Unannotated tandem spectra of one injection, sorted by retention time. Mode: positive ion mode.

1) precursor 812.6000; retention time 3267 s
over 50%: [184.0728]
15 to 50%: [185.0765]
up to 15%: [124.9995,186.0773,207.9974]

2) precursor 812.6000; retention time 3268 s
over 50%: [184.0591,627.6528]
15 to 50%: [185.0576,725.6400,753.6882]
up to 15%: [186.0585,208.0016,605.6381,714.7720]

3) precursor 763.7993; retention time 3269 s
over 50%: [184.0727]
15 to 50%: [185.0765,382.4029]
up to 15%: [186.0776,388.2916,578.5186]

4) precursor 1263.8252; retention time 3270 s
over 50%: [636.4642,637.4991,810.9412,955.7942,957.0520,972.9509,1022.7277,1204.9124,1206.0077,1246.0823]

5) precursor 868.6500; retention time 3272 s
over 50%: [184.0727,262.0826]
15 to 50%: [233.0675,246.0884]
up to 15%: [146.9816,234.0716,337.3088,665.3759,685.5066,763.1085]

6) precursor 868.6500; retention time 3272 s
over 50%: [683.7477,850.6284]
15 to 50%: [262.1238,613.7391,727.7975,808.6027,809.6786,810.6566,836.7645,851.6970]

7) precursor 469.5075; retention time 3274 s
over 50%: [329.1715]
15 to 50%: [109.1010,184.0734,402.9985,451.4698]
up to 15%: [137.1311,156.1951,275.2597,303.1662,421.1961]

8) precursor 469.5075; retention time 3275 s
over 50%: [451.4724,452.5178]
up to 15%: [213.1500,217.2401,329.3902,367.4540,409.4483,413.5005,438.6783,441.4523]

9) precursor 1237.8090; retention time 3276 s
over 50%: [830.5969,931.0117,940.5624,996.7096]
15 to 50%: [942.9468,994.6473,995.5314,1179.0269,1205.9015,1220.2493]

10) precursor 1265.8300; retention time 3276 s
over 50%: [309.2779]
15 to 50%: [310.2814]
up to 15%: [90.9488,106.8968,128.0545,130.9673,212.0735,565.5293,575.4718,1216.3409]

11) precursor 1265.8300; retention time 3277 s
over 50%: [309.2745]
15 to 50%: [310.2985,1248.0342]
up to 15%: [311.3806,353.3276,625.3596,898.7635,992.8098,1121.1470,1221.9785]

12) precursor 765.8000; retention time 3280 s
over 50%: [184.1075]
15 to 50%: [624.7036]
up to 15%: [264.3270,526.4806,580.6450,586.6906,604.6645,625.6565]

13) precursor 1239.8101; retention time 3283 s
over 50%: [1222.1572]
15 to 50%: [514.2242,521.7466,573.5063,615.7932,679.5395,933.2416,990.9739,993.7715,998.6798]

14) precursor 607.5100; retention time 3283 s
over 50%: [495.2642]
15 to 50%: [439.2023,551.3272]
up to 15%: [95.0853,383.1395]

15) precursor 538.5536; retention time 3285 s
over 50%: [521.0108]
15 to 50%: [505.2014]
up to 15%: [281.0923,282.1671,283.0915,521.7947]

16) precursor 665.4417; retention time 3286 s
over 50%: [609.4914,647.6879]
15 to 50%: [607.6794,608.5125,630.7682,646.6804,648.6240]
up to 15%: [183.9560,553.5046,633.6661]

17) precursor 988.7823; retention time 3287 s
over 50%: [382.4029]
15 to 50%: [495.2642,551.3272]
up to 15%: [439.2021]

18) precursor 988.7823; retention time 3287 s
over 50%: [382.4090]
15 to 50%: [607.4300]
up to 15%: [551.3780]

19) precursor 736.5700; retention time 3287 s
over 50%: [184.0729]
15 to 50%: [185.0766]
up to 15%: [186.0773,736.5761]

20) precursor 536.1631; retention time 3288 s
over 50%: [149.0445,281.0504,299.0609]
15 to 50%: [167.0550,344.9756,359.0276,415.0355]
up to 15%: [221.0838,223.0630,341.0167]

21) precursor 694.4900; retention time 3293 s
over 50%: [184.0728]
15 to 50%: [185.0766]
up to 15%: [124.9995,186.0774,570.5201]

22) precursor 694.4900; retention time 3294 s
over 50%: [184.0826]
15 to 50%: [185.0515,570.6349,637.3801]
up to 15%: [186.1191,607.5422,638.6021,676.0264,676.9339]

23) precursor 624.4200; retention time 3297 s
over 50%: [606.5889]
15 to 50%: [295.0626,564.5837,566.6085,567.7020,568.5357,607.4456]
up to 15%: [369.3805,536.5497,561.7402]

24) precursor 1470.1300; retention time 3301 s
over 50%: [734.6935,735.6639]
15 to 50%: [736.6608]
up to 15%: [748.6863,749.6979,750.6869,917.7634,918.7722,1410.1735]

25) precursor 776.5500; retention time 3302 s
over 50%: [184.0727]
15 to 50%: [185.0763,186.0769,386.2746]
up to 15%: [91.0542,164.0075,292.2978,385.2722,387.2790,635.5002]

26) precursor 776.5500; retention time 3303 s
over 50%: [390.3489,391.3333,392.3576]
15 to 50%: [385.3515,386.3218,387.3461,758.7023]
up to 15%: [184.0590,591.6734,635.5978]

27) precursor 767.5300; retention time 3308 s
over 50%: [626.6560]
15 to 50%: [184.1001]
up to 15%: [185.0050,526.4083,586.7977,625.7483,707.6447,708.7078]

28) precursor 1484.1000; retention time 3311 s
over 50%: [760.6873]
15 to 50%: [734.6476,747.7349,748.7404,749.7485]
up to 15%: [716.6360,735.6885,736.6846,766.6442,768.6848]

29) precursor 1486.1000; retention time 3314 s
over 50%: [718.7872,761.7484,762.8280,768.7401]
15 to 50%: [719.6022,732.7549,760.7244,782.8899]
up to 15%: [756.7926,859.4055]

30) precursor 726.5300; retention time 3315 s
over 50%: [364.2814,365.2750]
15 to 50%: [361.2876,362.2933,363.3082,366.2764,707.6279,708.6239]
up to 15%: [601.5732,667.5708]

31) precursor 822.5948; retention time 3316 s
over 50%: [184.0449]
15 to 50%: [246.0540,763.5380]
up to 15%: [639.6438]

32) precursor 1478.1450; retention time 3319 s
over 50%: [718.7360,760.7230]
up to 15%: [717.8735,732.7118,734.7913,744.7905,761.7109,774.7319,943.7939,1419.2445]

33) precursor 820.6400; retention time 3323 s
over 50%: [184.0087]
15 to 50%: [679.6606,761.5607]
up to 15%: [184.9203,609.7051,637.6994,677.7013,678.6875]

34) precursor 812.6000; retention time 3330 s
over 50%: [184.0078]
15 to 50%: [185.0135,627.6214]
up to 15%: [186.0312,207.9325,605.6326,606.7659,714.5896,725.6801]

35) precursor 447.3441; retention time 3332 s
over 50%: [141.0816,289.0949]
15 to 50%: [85.0913,99.0771,307.1952]
up to 15%: [148.9811,429.4539,431.0587]

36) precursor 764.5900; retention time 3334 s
over 50%: [184.0729]
15 to 50%: [185.0765,186.0772]
up to 15%: [124.9995,187.0806]

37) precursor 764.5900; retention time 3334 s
over 50%: [184.0152,185.0186,186.0179]
up to 15%: [187.0267,623.5870]

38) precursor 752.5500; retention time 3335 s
over 50%: [364.3325,365.3172,366.3035,391.3258,734.6666]
15 to 50%: [387.3460,388.3572,389.3332,390.4497,392.3129]

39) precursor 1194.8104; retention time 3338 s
over 50%: [675.4325,729.3976,731.5291,785.4542,841.4011]
15 to 50%: [563.3151,619.3667,728.7567,784.7987,897.5809]

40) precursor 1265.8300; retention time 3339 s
over 50%: [576.6527,1062.9341,1248.3390]
15 to 50%: [558.6564,900.7632,1125.1708]
up to 15%: [506.5056,738.7054,982.7274,1141.4065]

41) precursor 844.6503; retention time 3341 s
over 50%: [703.7622]
15 to 50%: [659.6729,784.6960,785.6666,786.7947,826.9207]
up to 15%: [184.0598,603.5552,658.7714,723.6891]

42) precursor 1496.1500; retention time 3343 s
over 50%: [734.7012,735.6868,760.6990,761.7043]
15 to 50%: [736.6705,762.6990,775.7348]
up to 15%: [748.7333,749.7059,774.6970]

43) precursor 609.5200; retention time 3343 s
over 50%: [355.0967]
15 to 50%: [279.2727,590.8302,591.7028]
up to 15%: [221.0854,281.1026,305.2515,371.1324,553.4344,577.2148]

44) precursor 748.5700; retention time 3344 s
over 50%: [184.0775,364.3151]
15 to 50%: [385.3069]
up to 15%: [185.0667,730.7255]

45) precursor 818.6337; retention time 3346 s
over 50%: [184.0739,677.7538,760.7443]
15 to 50%: [309.3619,633.8309]
up to 15%: [552.3805,612.6454,758.7466,759.7559,800.8678]

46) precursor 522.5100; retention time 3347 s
over 50%: [264.2679,265.2712,266.2745]
15 to 50%: [283.2818]
up to 15%: [184.0727,252.2678,253.2713,254.2745,282.2785,284.2849]

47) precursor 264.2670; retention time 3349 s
over 50%: [132.1642,133.1258]
15 to 50%: [247.2549]

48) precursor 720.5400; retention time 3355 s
over 50%: [184.0728]
up to 15%: [185.0765,186.0776,579.5239]

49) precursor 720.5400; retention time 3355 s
over 50%: [184.0408,579.5839]
15 to 50%: [578.6217]
up to 15%: [185.0510,577.5743,580.3362]

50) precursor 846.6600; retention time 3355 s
over 50%: [184.0726]
15 to 50%: [235.0830,246.0880,591.5323]
up to 15%: [146.9822,158.1196,196.0726,236.0872,663.5250]

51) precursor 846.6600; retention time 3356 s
over 50%: [591.6533,661.8058,787.6986]
15 to 50%: [564.3925,788.7765,828.8120]
up to 15%: [184.0728,246.1599,705.7305,761.7246]

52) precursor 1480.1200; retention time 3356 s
over 50%: [718.6206,719.6814,760.6973,761.7030]
15 to 50%: [577.7438,720.8312,732.7035,734.7056,762.7395,775.8491]

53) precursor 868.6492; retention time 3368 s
over 50%: [246.0883]
15 to 50%: [184.0728,504.3429,683.5956]
up to 15%: [95.0851,218.0571,265.0945,307.2613,309.2786,603.5344]

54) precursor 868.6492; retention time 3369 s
over 50%: [683.6799]
15 to 50%: [245.9939,613.6067,810.6952,850.7415]
up to 15%: [307.2262,504.4798,603.6215,627.5776,808.6548]

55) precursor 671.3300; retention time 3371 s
over 50%: [295.3200,654.3235]
15 to 50%: [297.3661,342.1623]
up to 15%: [277.3421,340.2286,341.2146,653.0504]

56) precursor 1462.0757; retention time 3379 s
over 50%: [577.6359,578.6167,603.6545,604.6490,744.6203,745.6671]
15 to 50%: [718.6132,719.6511]
up to 15%: [760.8039,943.8282]

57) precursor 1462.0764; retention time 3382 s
over 50%: [577.5178,603.5345]
15 to 50%: [1270.0250]
up to 15%: [184.0753,265.2505,356.2182,805.9566,1156.3068,1160.5865,1192.2323]

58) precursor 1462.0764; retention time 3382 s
over 50%: [577.6046,603.6582,744.6306]
15 to 50%: [718.6168]

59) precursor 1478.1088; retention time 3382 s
over 50%: [718.6478,760.6915]
up to 15%: [716.9115,734.6577,761.7928,774.7510,786.8676,943.8284,1418.3824,1419.3840]

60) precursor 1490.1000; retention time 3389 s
over 50%: [184.0727]
15 to 50%: [603.5354,604.5354,605.5385]
up to 15%: [265.2515]

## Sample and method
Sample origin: Homo sapiens
Instrument: LTQ Orbitrap Velos
Preparation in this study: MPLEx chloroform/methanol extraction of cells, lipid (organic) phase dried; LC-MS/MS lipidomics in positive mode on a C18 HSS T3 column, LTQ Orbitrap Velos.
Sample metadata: time: 48 h; material: primary lung fibroblasts; treatment: mock infection (control); method: lipidomics LC-MS/MS, HSST3 column, positive mode
Title: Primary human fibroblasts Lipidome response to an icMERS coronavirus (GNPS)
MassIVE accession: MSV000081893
